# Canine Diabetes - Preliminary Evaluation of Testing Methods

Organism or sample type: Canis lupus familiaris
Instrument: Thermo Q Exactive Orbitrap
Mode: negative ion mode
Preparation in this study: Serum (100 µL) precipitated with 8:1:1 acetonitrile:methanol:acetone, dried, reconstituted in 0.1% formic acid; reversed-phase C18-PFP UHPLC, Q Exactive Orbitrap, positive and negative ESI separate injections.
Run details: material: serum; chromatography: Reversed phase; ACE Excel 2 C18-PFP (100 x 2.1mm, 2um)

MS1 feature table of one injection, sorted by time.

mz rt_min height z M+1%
245.0272 1.22 9.0e4 - -
262.9719 1.22 4.3e5 - -
264.9654 1.22 3.2e5 - -
232.9388 1.22 2.7e5 - -
306.9615 1.22 2.2e5 - -
263.0705 1.22 1.8e5 - -
269.0253 1.22 1.8e5 - -
115.0035 1.22 1.6e5 - -
243.0599 1.22 1.3e5 - -
193.0351 1.22 1.2e5 - -
217.0119 1.22 9.1e4 - -
278.1242 1.22 4.1e5 1 7
88.0402 1.22 4.0e5 - -
221.0776 1.22 4.0e5 - -
210.0881 1.22 2.5e5 - -
148.0072 1.22 2.1e5 - -
220.9756 1.22 1.8e5 - -
128.0353 1.22 1.4e5 - -
188.0563 1.22 1.0e5 - -
90.9920 1.23 6.2e5 - -
309.0759 1.23 5.3e5 - -
232.9748 1.23 4.2e5 - -
217.0828 1.23 3.3e5 - -
119.0350 1.23 2.6e5 - -
278.9804 1.23 1.4e5 - -
158.0150 1.23 1.2e5 - -
254.0338 1.23 1.2e5 - -
188.0926 1.23 1.1e5 - -
251.0772 1.23 9.7e4 - -
167.0226 1.23 9.4e4 - -
88.0120 1.23 9.1e4 - -
163.0611 1.23 8.9e4 - -
92.0250 1.23 8.6e4 - -
154.0621 1.23 7.4e4 - -
72.9925 1.23 5.0e5 - -
92.0066 1.23 2.2e5 - -
93.0076 1.23 1.1e5 - -
150.9628 1.23 1.1e5 - -
173.0090 1.23 1.1e5 - -
368.1195 1.23 8.1e4 - -
147.0298 1.23 1.5e5 - -
234.1343 1.23 1.3e5 - -
202.0049 1.23 1.1e5 - -
83.0134 1.23 8.9e4 - -
324.0933 1.24 2.3e5 - -
224.9991 1.24 1.3e5 - -
375.0220 1.24 1.1e5 - -
145.0142 1.24 3.1e5 - -
290.0677 1.24 9.1e4 - -
148.0251 1.24 8.2e4 - -
91.0282 1.25 3.2e5 - -
222.9356 1.25 1.2e5 - -
169.0618 1.25 2.2e5 - -
180.0500 1.25 1.0e5 - -
218.9820 1.25 4.9e5 1 8
208.9539 1.25 9.4e4 - -
247.0569 1.26 2.6e5 1 9
130.0146 1.26 1.6e5 - -
165.0226 1.26 1.2e5 - -
100.9879 1.27 1.1e5 - -
133.0506 1.27 3.1e5 1 9
277.0675 1.28 1.8e5 1 12
178.8840 1.28 1.2e5 - -
299.0494 1.28 7.4e4 - -
277.1037 1.28 1.1e5 1 9
175.0244 1.28 9.0e4 - -
112.0039 1.29 8.5e4 - -
157.0366 1.30 2.8e5 - -
192.0335 1.30 2.6e5 - -
100.9878 1.30 1.1e5 - -
155.0211 1.31 1.8e5 - -
114.0309 1.31 1.4e5 - -
201.0265 1.31 1.1e5 - -
152.0022 1.31 7.9e4 - -
197.8079 1.31 2.6e5 - -
246.0416 1.31 1.4e5 1 11
199.8049 1.32 1.3e5 - -
255.8221 1.32 1.2e5 - -
166.9243 1.32 7.6e4 - -
146.0459 1.32 2.9e5 1 6
195.8108 1.32 2.1e5 - -
351.0567 1.32 2.0e5 1 18
221.0302 1.32 1.9e5 1 9
257.8191 1.32 1.0e5 - -
184.0363 1.33 8.6e4 - -
180.0336 1.33 8.7e4 - -
145.0254 1.34 1.0e5 - -
100.9879 1.35 1.3e5 - -
291.0833 1.35 4.3e5 1 11
245.0777 1.35 3.3e5 1 9
335.0732 1.35 2.0e5 1 12
111.0199 1.36 6.0e5 1 5
144.0302 1.36 2.5e5 1 5
89.0098 1.37 2.1e5 - -
100.9879 1.37 1.4e5 - -
169.0176 1.37 1.2e5 - -
281.0544 1.37 2.9e5 1 9
260.0207 1.38 7.4e4 - -
321.9913 1.38 7.9e4 - -
175.0722 1.38 7.2e4 - -
182.9968 1.39 1.6e5 - -
164.0387 1.39 1.6e5 - -
203.0495 1.39 9.7e4 - -
216.0310 1.39 5.4e5 1 7
278.0014 1.39 2.2e5 1 10
210.9722 1.39 7.8e4 - -
97.0039 1.39 7.7e4 - -
293.9740 1.40 1.0e5 - -
221.9405 1.40 1.2e5 - -
311.0496 1.42 1.9e5 - -
100.9879 1.42 1.3e5 - -
341.0284 1.42 1.2e5 1 9
153.0304 1.42 1.0e5 - -
355.0395 1.42 1.0e5 - -
89.0752 1.42 9.3e4 - -
298.9167 1.44 2.2e5 1 19
100.9879 1.45 1.2e5 - -
257.8190 1.47 1.1e5 - -
144.9918 1.47 3.7e5 - -
197.8079 1.48 1.9e5 - -
195.8109 1.48 1.5e5 - -
255.8220 1.48 1.2e5 - -
199.8049 1.48 9.9e4 - -
119.0349 1.49 3.9e5 1 5
135.0122 1.51 3.0e5 - -
168.9813 1.52 9.9e4 - -
164.9272 1.53 2.2e5 - -
132.8679 1.55 9.5e4 - -
386.0815 1.55 5.1e5 1 17
591.1901 1.55 4.3e5 1 27
390.0788 1.55 3.0e5 - -
408.0887 1.55 2.8e5 1 19
316.0786 1.55 1.9e5 1 12
581.1613 1.55 1.4e5 - -
406.1464 1.55 1.2e5 1 21
335.0836 1.55 1.2e5 - -
152.9784 1.55 1.1e5 - -
545.1847 1.55 1.0e5 1 27
376.0528 1.55 9.4e4 - -
373.0994 1.55 7.5e4 - -
391.0625 1.55 6.0e5 1 16
346.0888 1.55 5.7e5 1 15
301.0677 1.55 4.7e5 1 14
300.0835 1.55 3.3e5 1 13
340.0758 1.55 2.8e5 1 11
430.0712 1.55 2.5e5 1 20
334.0891 1.55 2.4e5 - -
100.9878 1.55 1.8e5 - -
242.9434 1.55 1.7e5 - -
416.0614 1.55 1.5e5 - -
347.0729 1.55 1.5e5 - -
89.0751 1.55 1.3e5 - -
191.0197 1.55 1.2e5 - -
88.8991 1.55 1.0e5 - -
256.0937 1.55 9.2e4 - -
346.0573 1.55 8.0e4 - -
360.0680 1.55 7.2e4 - -
134.8654 1.56 8.0e4 - -
440.1421 1.57 7.3e4 1 28
139.0513 1.57 5.1e5 - -
123.0564 1.57 2.6e5 1 7
167.0461 1.57 2.1e5 1 8
242.0781 1.58 3.5e5 1 11
288.0836 1.58 3.6e5 1 12
121.0407 1.58 9.0e4 - -
402.1150 1.58 2.0e5 1 15
173.0566 1.59 9.5e4 - -
246.0982 1.59 7.3e4 - -
144.0778 1.59 2.7e5 - -
202.1084 1.60 2.4e5 1 12
202.0831 1.60 7.4e4 - -
192.0796 1.60 7.3e4 - -
208.0284 1.60 2.1e5 1 6
89.0109 1.60 1.7e5 - -
89.0097 1.61 2.3e5 - -
258.9772 1.61 1.4e5 - -
186.9777 1.61 1.3e5 - -
160.8420 1.62 5.9e5 1 3
240.9964 1.62 1.9e5 - -
164.8360 1.62 1.8e5 - -
197.0066 1.63 3.8e5 1 7
88.9012 1.63 8.5e4 - -
197.8079 1.63 3.6e5 - -
195.8108 1.63 2.7e5 - -
232.9744 1.63 2.6e5 1 8
199.8049 1.63 1.7e5 - -
85.0290 1.63 1.3e5 - -
204.9795 1.64 1.7e5 - -
222.9355 1.64 1.5e5 - -
89.0750 1.64 1.0e5 - -
88.8993 1.65 9.4e4 - -
116.0353 1.67 4.2e5 1 6
126.0561 1.67 1.1e5 - -
257.8190 1.68 1.1e5 - -
190.9284 1.70 2.8e5 - -
92.0066 1.70 2.1e5 - -
146.9386 1.71 1.9e5 - -
255.8220 1.71 1.1e5 - -
160.0615 1.72 6.3e5 1 7
154.9187 1.72 8.9e4 - -
